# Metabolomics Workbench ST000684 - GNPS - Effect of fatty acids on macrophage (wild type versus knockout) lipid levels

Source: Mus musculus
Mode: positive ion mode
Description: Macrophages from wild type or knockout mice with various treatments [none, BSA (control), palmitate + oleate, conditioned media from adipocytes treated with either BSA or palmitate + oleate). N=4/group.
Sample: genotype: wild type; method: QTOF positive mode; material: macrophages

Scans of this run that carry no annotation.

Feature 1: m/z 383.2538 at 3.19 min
301.1422 5
323.2261 100
365.3185 6
383.2545 46

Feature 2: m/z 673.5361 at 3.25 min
329.2435 100
367.2879 18
382.2350 5
389.2748 4
399.2392 11
400.2427 19
468.3696 8
483.3717 4
484.3791 10
532.4167 7
613.5020 35
638.4748 25
656.4060 4
656.4748 4

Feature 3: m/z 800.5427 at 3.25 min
184.0719 11
393.2693 1
419.2745 1
617.4839 1
623.4772 1
641.4876 1
659.4697 1
659.5108 1
740.5577 1
764.5062 2
764.5416 1
782.4420 1
782.5297 23
800.5381 100

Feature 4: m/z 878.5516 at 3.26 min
184.0746 1
695.4807 12
737.4866 1
818.4930 1
819.4738 15
820.5402 1
843.4902 1
860.5070 1
860.5439 1
861.5160 1
878.5518 100

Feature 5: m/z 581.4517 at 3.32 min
59.0632 18
184.0779 3
187.0867 1
301.1406 12
302.1413 7
302.1543 1
303.1489 6
393.3162 1
400.3367 1
440.3411 1
521.3611 2
546.3972 2
581.4544 100

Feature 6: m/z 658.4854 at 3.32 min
227.1251 7
367.2088 12
385.2253 20
439.3251 6
453.3619 10
469.3531 7
517.3920 31
517.4288 7
615.3622 11
623.4545 38
640.3862 8
640.4255 10
641.5073 8
658.4875 100

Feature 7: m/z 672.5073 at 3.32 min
227.1224 7
301.1382 9
302.1404 9
381.2222 6
393.2971 53
394.2998 62
399.2258 7
399.2434 12
467.3651 11
483.3687 16
531.4062 30
637.4601 29
655.4911 6
672.4993 100

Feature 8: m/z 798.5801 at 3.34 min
136.0422 5
149.0230 8
167.0342 2
184.0724 10
279.1600 4
391.2832 47
408.2939 100
657.4997 6
739.4333 2
762.5109 6
780.5139 30

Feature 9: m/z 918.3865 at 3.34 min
767.2869 8
783.2838 3
807.3244 26
860.5756 2
900.5633 2
901.3642 100
918.3900 29

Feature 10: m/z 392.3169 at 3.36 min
71.0878 3
113.1314 2
149.0233 100
150.0267 51
167.0336 12
168.0370 5
262.1493 2
279.1598 4
280.1644 7

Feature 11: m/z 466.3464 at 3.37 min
59.0621 95
184.0727 26
186.9923 9
210.1267 11
294.3092 20
324.2394 14
406.2313 19
406.3550 10
408.2959 100
420.3986 10
425.3530 10
448.3642 10
448.3877 22
449.3841 20

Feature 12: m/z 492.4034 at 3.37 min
101.1106 7
102.1276 100
149.0234 5
307.1133 27
363.1736 51
391.2909 5
411.0964 9
419.2374 44
432.2813 5
457.2677 7
457.3389 14
474.3286 5
475.3020 73
492.3963 77

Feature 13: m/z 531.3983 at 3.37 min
58.0662 5
59.0638 39
123.1204 6
342.2987 10
392.3054 7
392.3395 30
401.3206 35
440.3623 7
458.3413 11
458.3594 26
471.1938 11
496.3810 39
513.3672 32
531.4044 100

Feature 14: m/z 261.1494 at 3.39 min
98.9739 100
99.0131 12
99.9775 56
117.0732 13
140.0022 35
140.9604 14
158.9982 30
159.0320 15
159.0628 11
160.0004 11
160.0439 11
178.0540 12
201.0031 13
201.0671 13

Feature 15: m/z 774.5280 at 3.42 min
184.0727 11
375.2499 1
496.2812 1
534.2350 1
597.4840 1
633.4506 1
633.4845 1
674.4406 1
716.5377 1
738.4893 1
738.5179 1
756.5134 18
772.0324 1
774.5274 100

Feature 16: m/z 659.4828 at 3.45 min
89.0612 2
133.0854 3
177.1089 2
221.1391 1
265.1634 1
301.1372 1
518.4207 1
524.8258 1
624.4396 2
642.4687 1
650.9731 10
651.4742 2
657.3801 2
659.4806 100

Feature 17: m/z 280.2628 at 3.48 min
121.0283 5
122.0315 4
149.0232 100
150.0265 96
205.0857 5
206.0892 15
280.2661 3

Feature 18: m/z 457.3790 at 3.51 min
59.0630 27
88.1128 12
184.0696 11
285.1628 12
323.2237 19
374.2275 6
379.2971 7
397.2932 100
415.3210 5
422.3705 8
427.2504 9
439.3605 12
440.3888 16
457.3822 96

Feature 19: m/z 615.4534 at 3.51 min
89.0616 3
133.0862 5
177.1115 3
199.1218 1
221.1372 2
243.1539 1
327.1791 1
341.3339 2
385.3666 1
480.8002 4
598.4510 2
606.9380 11
607.4415 5
615.4545 100

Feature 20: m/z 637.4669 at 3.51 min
89.0612 2
99.1183 2
133.0875 4
177.1144 3
355.8007 2
385.3589 2
396.1489 3
463.3531 1
577.3771 3
577.4132 2
628.9522 10
629.4207 3
629.4822 2
637.4641 100

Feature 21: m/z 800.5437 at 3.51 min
184.0715 13
391.2845 1
392.2871 2
393.2879 1
419.2740 1
641.4702 1
641.5073 1
659.4892 2
700.4807 1
740.4877 1
742.4865 1
764.5209 3
782.5284 17
800.5419 100

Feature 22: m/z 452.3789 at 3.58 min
59.0629 18
121.1017 6
133.0973 6
145.1017 3
161.1315 4
217.1983 4
239.1487 8
325.2918 10
343.2985 46
351.2624 4
361.3218 5
417.3339 17
435.3492 100
452.3836 91

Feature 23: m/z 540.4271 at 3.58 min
149.0977 5
165.0905 9
189.0907 4
191.1060 24
207.1011 6
209.1174 4
211.0946 4
235.0943 9
253.1064 32
271.1200 9
505.3937 7
522.4301 6
523.3984 59
540.4307 100

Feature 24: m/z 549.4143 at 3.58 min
89.0610 4
133.0852 5
177.1143 5
221.1380 2
265.1588 3
317.1093 8
377.1257 2
406.2532 4
415.2522 3
489.2525 12
532.3778 3
540.9008 27
541.3974 6
549.4175 100

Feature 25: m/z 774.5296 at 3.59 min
184.0730 13
416.3133 1
615.4721 2
615.5082 1
633.4942 2
738.5047 5
756.5132 35
772.0621 1
774.5267 100

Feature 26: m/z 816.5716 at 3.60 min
184.0736 12
341.3023 1
639.4996 1
657.5060 2
675.5151 1
676.4595 1
780.5320 2
798.5598 20
813.9645 1
816.5690 100

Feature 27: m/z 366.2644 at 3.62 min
88.1129 100
279.0925 2
366.2637 29

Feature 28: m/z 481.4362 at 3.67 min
88.1139 100
89.1137 8
167.9949 6
413.2697 9
421.2457 8
421.3026 22
423.3196 79
423.3423 23
440.3148 19
440.3350 6
446.3657 7
463.2558 15
463.4130 10
481.4322 93

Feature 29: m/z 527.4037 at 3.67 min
89.0617 6
133.0872 11
177.1138 7
221.1396 2
341.3343 5
384.2417 2
392.7456 3
474.4487 3
478.4136 2
503.3069 2
510.3840 2
518.8914 35
519.3907 9
527.4033 100

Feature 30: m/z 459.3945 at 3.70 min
59.0634 51
69.0473 9
88.1111 2
89.1144 1
175.0157 1
301.1390 7
316.1720 2
399.2917 2
424.3613 12
442.2645 2
442.3604 2
459.3938 100

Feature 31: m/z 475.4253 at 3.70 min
59.0622 3
123.1178 2
251.0419 3
307.1047 2
336.2877 6
363.1710 3
363.1900 3
393.2941 2
402.3421 15
415.2742 1
440.3429 3
440.3838 4
458.3430 2
475.4252 100

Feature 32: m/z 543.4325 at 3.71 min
59.0617 7
59.0694 1
226.0060 4
336.2997 6
341.3085 6
342.3055 17
366.3446 9
476.4306 7
483.3069 7
483.3472 14
490.4308 5
508.3358 5
508.3772 2
543.4317 100

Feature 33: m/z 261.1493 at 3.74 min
98.9748 100
99.9767 56
139.9951 22
140.0001 15
140.0082 17
141.0072 60
158.9937 13
159.0313 24
160.0017 16
160.0327 37
184.0944 11
201.0140 12
201.0695 24
226.1831 19

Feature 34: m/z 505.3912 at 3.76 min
89.0595 5
133.0835 8
149.0261 2
177.1090 4
265.1607 3
362.2213 6
370.7369 4
432.3696 3
470.3595 3
487.3853 3
488.3568 9
496.8724 39
497.3789 10
505.3875 100

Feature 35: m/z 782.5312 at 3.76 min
184.0729 10
381.2942 1
392.3204 2
504.4479 1
599.4643 1
623.4666 2
641.4818 3
723.4221 2
723.4537 3
724.4767 2
724.5109 1
746.4998 2
764.5163 27
782.5318 100

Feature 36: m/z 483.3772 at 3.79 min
59.0618 3
89.0606 7
133.0849 7
177.1139 9
221.1376 3
340.2078 10
423.3259 34
442.3465 6
465.3884 7
466.3579 4
466.4047 3
474.8615 53
475.3722 9
483.3733 100

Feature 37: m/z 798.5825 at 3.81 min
149.0224 17
167.0332 6
184.0729 16
261.1458 4
279.1591 8
391.2845 100
407.2431 7
408.3124 5
417.2621 3
435.2771 4
639.4988 16
657.5118 10
762.5073 10
780.5199 57

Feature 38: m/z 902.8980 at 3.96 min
649.2104 3
650.2153 3
689.2431 3
690.2454 3
767.2902 7
768.2930 9
807.3226 5
808.3239 8
885.3674 64
886.3703 100
887.3702 5
902.8978 3

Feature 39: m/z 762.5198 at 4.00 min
184.0716 9
185.0760 1
399.2550 1
496.3224 1
522.2585 1
577.5190 10
603.4765 1
603.4971 2
621.4460 1
621.4853 3
621.5158 1
726.4755 1
744.5185 11
762.5201 100

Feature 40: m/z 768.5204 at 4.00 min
184.0731 6
390.2752 2
401.2726 1
572.1860 2
585.4407 3
609.4706 2
609.4966 1
627.4868 1
650.2231 2
690.2354 2
709.4399 5
750.5110 16
751.4988 2
768.5108 100

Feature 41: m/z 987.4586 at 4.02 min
102.1272 4
768.2958 6
808.3264 6
885.3662 12
886.3729 100

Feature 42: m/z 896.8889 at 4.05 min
184.0729 8
807.3232 4
836.5577 6
837.4858 5
838.5344 4
878.5543 4
878.5930 10
879.5509 7
885.3730 83
886.3724 35
888.3654 6
891.3772 100
892.3870 31
896.8766 34

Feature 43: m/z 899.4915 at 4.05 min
184.0736 18
457.3142 5
509.3545 6
639.4948 29
821.5560 7
839.4688 5
839.5742 7
841.5751 26
881.5051 8
881.5812 58
885.3773 10
891.3818 100
892.3771 22
892.4085 11

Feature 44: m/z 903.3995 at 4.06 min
649.2120 3
650.2151 4
689.2436 3
690.2457 5
767.2897 5
768.2921 12
807.3226 3
808.3239 10
885.3678 22
886.3693 100
887.3704 38
888.3398 6
903.3961 11

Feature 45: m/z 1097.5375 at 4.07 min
391.2842 2
767.2866 4
807.3253 3
885.3671 100
886.3704 26
902.3922 19
902.8967 3
903.3938 4

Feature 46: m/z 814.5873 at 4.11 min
184.0731 73
341.3051 5
496.3415 3
655.4936 16
673.5032 36
778.5161 7
796.5477 100
811.9539 4

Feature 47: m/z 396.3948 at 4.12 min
59.0629 79
118.1214 3
133.0973 3
295.1823 2
336.2365 2
337.2258 2
338.3383 9
340.8043 2
361.3431 6
378.3136 6
379.2546 3
379.2876 3
379.3574 4
396.3929 100

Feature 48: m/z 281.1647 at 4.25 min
121.0300 3
122.0317 6
123.0344 5
149.0233 54
150.0265 76
151.0287 100
205.0875 5
206.0881 8
207.0915 16
281.1653 23

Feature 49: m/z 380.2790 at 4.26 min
60.0847 2
102.1277 100
149.0207 5
173.0913 4
195.1188 8
214.9549 2
233.0924 4
251.0440 10
251.0867 3
279.1583 3
363.3081 6

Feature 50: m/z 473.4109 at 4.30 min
59.0619 27
88.1126 10
184.0690 7
184.0764 2
186.0842 2
189.0155 3
392.3138 3
413.2651 100
414.2653 11
455.2901 7
456.3674 11

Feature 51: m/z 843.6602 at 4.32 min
184.0729 100
185.0750 7
506.4652 5
660.4685 6
684.5264 4
684.5536 4
702.5501 9
784.4603 9
807.5695 4
825.5908 76
825.6542 4
840.8824 3

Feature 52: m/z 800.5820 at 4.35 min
184.0726 14
185.0740 1
391.2837 1
392.2966 1
393.2935 1
409.2539 1
623.5017 1
641.5109 2
659.5262 3
700.4924 1
742.5202 1
764.5197 1
782.5648 33
800.5714 100

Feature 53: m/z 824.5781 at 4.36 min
184.0729 12
551.5109 1
641.4733 1
665.5101 5
683.5219 3
765.4764 4
806.5689 43
824.5712 100

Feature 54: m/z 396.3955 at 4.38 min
59.0619 34
81.0734 3
88.0407 10
95.0846 3
109.1013 3
116.1087 4
308.3057 4
310.3092 25
326.3076 22
336.2998 6
354.3012 100
368.3524 18
379.3524 6
396.3923 32

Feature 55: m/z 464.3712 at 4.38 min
69.0503 1
74.0969 39
88.1172 4
149.0201 5
171.1394 4
381.2264 7
419.2998 4
423.3275 11
429.3747 2
431.0932 9
447.3153 1
447.3889 3
447.4087 21
464.3701 100

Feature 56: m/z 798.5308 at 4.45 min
149.0210 2
184.0721 33
391.2826 13
615.4864 3
639.4972 3
657.5053 3
780.5518 100

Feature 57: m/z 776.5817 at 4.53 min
184.0724 13
185.0750 1
386.3991 1
495.4045 1
535.4337 1
591.4974 1
617.5159 4
635.4691 1
635.5309 1
658.4448 1
733.4338 1
740.5237 1
758.5637 19
776.5759 100

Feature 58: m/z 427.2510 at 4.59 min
105.0312 2
164.9819 8
164.9958 1
179.0012 24
184.0735 2
194.9912 1
247.0630 10
261.0805 6
329.1381 2
329.1590 1
383.1796 4
409.3668 5
410.3718 3
427.2513 100

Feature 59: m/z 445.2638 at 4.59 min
59.0642 3
101.0591 3
111.0426 5
164.9824 3
164.9900 11
178.9996 20
247.0504 3
247.0654 10
261.0785 5
410.3735 19
427.2456 100
427.2717 25
428.3667 19
428.3941 8

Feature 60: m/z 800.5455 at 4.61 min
184.0722 30
185.0752 2
341.3043 5
392.2907 4
543.4356 2
623.4971 3
641.5119 52
659.5275 6
742.5352 2
764.5228 15
782.5557 100

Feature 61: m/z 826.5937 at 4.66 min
184.0724 12
361.2760 1
362.2768 1
385.2711 1
386.2792 1
391.2843 1
419.3183 1
641.5128 2
667.5290 5
685.5351 2
768.5386 1
790.5436 2
808.5775 24
826.5898 100

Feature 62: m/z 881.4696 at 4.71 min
184.0728 5
479.1877 14
497.2119 2
503.1872 20
521.2091 3
821.4895 1
821.5323 2
821.5789 2
822.5025 2
822.5607 2
823.5655 23
863.5917 4
864.5397 2
881.4645 100

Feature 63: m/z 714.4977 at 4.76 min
71.0869 6
127.1458 6
149.0208 15
184.0716 21
205.0856 10
275.1566 9
279.1590 36
324.3232 9
419.3152 100
551.4667 5
573.4766 12
655.4366 12
679.5264 15
697.5170 7

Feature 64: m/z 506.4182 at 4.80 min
88.1128 100
123.1204 10
124.1232 8
377.1785 7
377.2022 6
432.3918 20
433.2559 18
433.3849 64
446.3568 12
446.3915 7
489.2917 10
489.3838 7
489.4416 10
506.4119 62

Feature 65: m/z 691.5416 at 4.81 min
184.0721 19
301.1404 29
413.2675 100
691.5323 72

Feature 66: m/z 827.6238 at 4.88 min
184.0726 6
185.0755 1
256.2628 2
361.2728 1
387.2885 2
642.5152 1
644.5569 9
668.5333 2
686.5423 1
768.5507 10
791.5461 1
809.5804 13
827.6158 100

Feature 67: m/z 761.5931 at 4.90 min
184.0732 71
185.0761 13
576.5185 6
602.5262 17
619.4598 8
620.4736 65
620.5378 8
638.4785 13
702.4947 5
703.5107 100
718.4477 44
743.4705 7
743.5027 6
743.5550 30

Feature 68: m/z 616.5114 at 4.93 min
59.0631 4
149.0217 2
205.0867 2
279.1582 3
343.1880 2
441.3120 3
453.3953 2
469.3549 2
557.1754 4
581.3657 2
581.3997 2
581.4211 2
581.4610 3
616.5157 100

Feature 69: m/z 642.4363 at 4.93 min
105.0711 10
227.1291 5
277.2209 4
313.2726 9
351.2541 8
385.2995 5
467.3721 4
505.3430 5
507.3987 4
519.3333 5
589.4852 22
607.4983 17
625.4093 100
642.4368 52

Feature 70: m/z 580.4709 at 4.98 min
59.0628 2
104.1071 4
184.0734 2
301.1394 12
302.1425 13
527.4799 1
562.4322 1
578.6121 1
578.6455 1
580.4694 100

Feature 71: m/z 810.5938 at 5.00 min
184.0732 20
401.2674 3
625.5235 3
627.4827 1
651.5330 3
669.5427 3
752.5249 51
774.5461 1
792.5873 51
810.5829 100

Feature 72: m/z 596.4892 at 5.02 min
155.1040 8
191.1778 6
217.0869 6
311.2611 17
317.1168 7
325.2367 13
487.3737 22
505.3873 31
561.4487 100
561.4712 60
579.4274 11
579.4570 22
579.4874 12
596.4969 79

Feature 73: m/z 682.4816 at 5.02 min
319.2264 18
364.2588 18
383.2374 5
442.2321 5
469.4770 6
475.4840 6
493.3699 7
498.4854 7
499.4851 28
541.4827 6
622.4917 5
623.4785 57
664.4540 5
682.4839 100

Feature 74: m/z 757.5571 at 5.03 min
184.0729 9
313.2779 5
314.2739 3
367.2502 4
514.4554 6
517.4827 3
537.3401 3
598.4964 4
616.5098 10
638.4485 18
697.5262 100
699.5507 4
739.4918 8
739.5222 10

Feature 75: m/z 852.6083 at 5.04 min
184.0723 11
352.2896 1
387.2822 1
649.5226 1
667.5318 9
793.5169 1
834.5963 48
852.6006 100

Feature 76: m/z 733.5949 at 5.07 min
59.0618 4
184.0727 32
548.4791 7
592.4993 6
592.5219 2
675.5462 100

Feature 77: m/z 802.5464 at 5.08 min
184.0727 94
185.0781 6
481.3813 5
617.5090 9
643.5064 8
643.5377 9
661.4968 6
661.5298 6
661.5511 4
743.4655 8
767.5411 4
784.5782 100
799.9814 6

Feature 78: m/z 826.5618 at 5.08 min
184.0728 40
325.2744 14
339.2933 4
351.2900 4
361.2737 4
373.2742 3
387.2899 12
467.3742 4
549.4841 8
641.5191 9
667.5236 10
685.5361 6
808.5845 100
809.5364 9

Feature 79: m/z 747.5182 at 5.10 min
184.0710 4
185.0735 1
311.2586 26
313.2700 6
337.2730 4
339.2865 27
519.4758 1
562.5092 3
588.5256 2
606.5280 2
649.4941 1
678.5049 2
729.5231 5
747.5271 100

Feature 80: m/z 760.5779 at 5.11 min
184.0723 22
575.5123 2
601.5190 3
619.4642 2
619.4933 1
619.5246 4
700.4918 7
702.5073 47
717.4514 1
742.5416 2
758.1167 1
760.5765 100

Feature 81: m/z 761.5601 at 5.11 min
184.0734 43
185.0759 9
576.4977 4
619.5267 4
620.4711 6
620.5225 5
678.5035 24
701.4854 9
701.5107 3
702.5230 8
703.5080 100
743.5122 3
743.5599 5
743.6174 3

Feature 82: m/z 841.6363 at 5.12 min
184.0725 26
339.2891 60
340.2933 100
341.2953 73
342.2984 28
385.2731 32
386.2734 73
387.2791 60
388.2853 32
652.5226 8
781.5597 15
806.5330 17
823.5820 12
824.5427 78

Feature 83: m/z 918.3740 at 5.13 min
783.2596 3
901.3444 100
918.3792 13

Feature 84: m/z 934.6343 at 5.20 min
415.1772 4
471.2384 5
527.3010 9
563.2262 3
581.2383 5
619.2916 3
637.3027 7
675.3533 5
693.3628 12
731.4128 7
749.4198 22
805.4868 6
861.5504 3
934.6386 100

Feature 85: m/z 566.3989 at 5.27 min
91.0550 2
119.0851 25
227.1066 15
305.1505 9
345.1847 63
423.2301 13
425.3941 2
471.3227 5
476.3073 2
548.5084 5
549.3505 3
549.5215 3
566.4017 100

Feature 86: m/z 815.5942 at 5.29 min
184.0721 3
339.2894 100
340.2935 92
361.2737 63
362.2782 66
388.2920 2
626.5247 7
728.5189 2
762.5142 5
780.5249 19
797.5449 5
798.5367 67

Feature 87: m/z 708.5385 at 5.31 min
184.0730 13
185.0771 3
186.0777 4
187.0783 1
315.1972 1
341.3087 3
407.2410 1
523.4720 13
593.5577 1
655.5047 1
673.5117 3
691.5121 2
708.5425 100

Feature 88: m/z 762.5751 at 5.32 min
184.0733 16
704.5222 100
762.5742 23

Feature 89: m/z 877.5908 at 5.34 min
313.2734 4
314.2779 3
599.5037 20
600.5074 100
860.5385 20

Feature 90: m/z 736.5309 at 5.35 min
184.0732 11
185.0761 1
311.2565 2
549.4933 3
550.4922 3
551.4973 13
595.4694 26
678.4839 1
678.5208 2
678.5498 1
734.2021 1
736.5369 100

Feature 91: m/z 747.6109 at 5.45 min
184.0723 31
301.1407 3
562.4872 3
575.5045 31
606.5195 3
689.5588 100
730.5476 2
747.6006 57
